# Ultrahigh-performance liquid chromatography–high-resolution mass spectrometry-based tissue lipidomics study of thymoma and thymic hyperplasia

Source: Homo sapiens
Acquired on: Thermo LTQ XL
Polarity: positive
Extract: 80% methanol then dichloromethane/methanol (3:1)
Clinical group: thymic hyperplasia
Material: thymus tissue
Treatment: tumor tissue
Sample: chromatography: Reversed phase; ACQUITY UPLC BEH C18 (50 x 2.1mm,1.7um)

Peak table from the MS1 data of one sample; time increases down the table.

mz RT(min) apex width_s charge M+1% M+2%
647.500 1.28 5.1e3 6 - - -
1052.764 1.28 4.8e3 8 1 51 -
478.372 1.28 4.5e3 10 - - -
813.495 1.28 4.5e3 7 - - -
674.436 1.28 4.4e3 9 - - -
706.513 1.28 4.1e3 15 - - -
430.309 1.28 3.7e3 10 - - -
303.308 1.28 3.6e3 12 - - -
965.972 1.28 3.4e3 12 - - -
618.223 1.28 3.1e3 10 - - -
502.350 1.30 1.6e4 5 1 17 -
665.433 1.30 1.1e4 6 1 51 -
709.459 1.30 1.0e4 6 1 41 -
621.407 1.30 1.0e4 5 - - -
577.381 1.30 7.8e3 5 - - -
513.385 1.30 7.0e3 6 2 59 -
411.251 1.30 6.8e3 5 - - -
693.477 1.30 5.9e3 7 - - -
664.415 1.30 5.9e3 8 - - -
236.167 1.30 5.4e3 10 - - -
1008.736 1.30 5.3e3 8 1 69 -
488.392 1.30 5.1e3 22 1 47 -
788.541 1.30 4.5e3 8 - - -
507.305 1.30 3.3e3 5 - - -
667.595 1.30 3.3e3 9 - - -
917.783 1.32 7.0e4 6 1 61 18
682.517 1.32 2.5e4 8 1 40 -
585.530 1.32 2.2e4 7 1 35 -
555.400 1.32 1.6e4 10 1 31 -
580.358 1.32 1.3e4 8 1 26 -
282.270 1.32 9.8e3 10 - - -
964.710 1.32 7.9e3 7 1 42 -
491.372 1.32 7.1e3 6 - - -
963.788 1.32 5.7e3 4 1 49 -
643.450 1.32 5.7e3 5 - - -
282.264 1.32 4.8e3 9 - - -
282.289 1.32 4.8e3 7 - - -
320.234 1.32 4.4e3 7 - - -
128.070 1.32 4.1e3 20 - - -
429.323 1.32 4.1e3 10 - - -
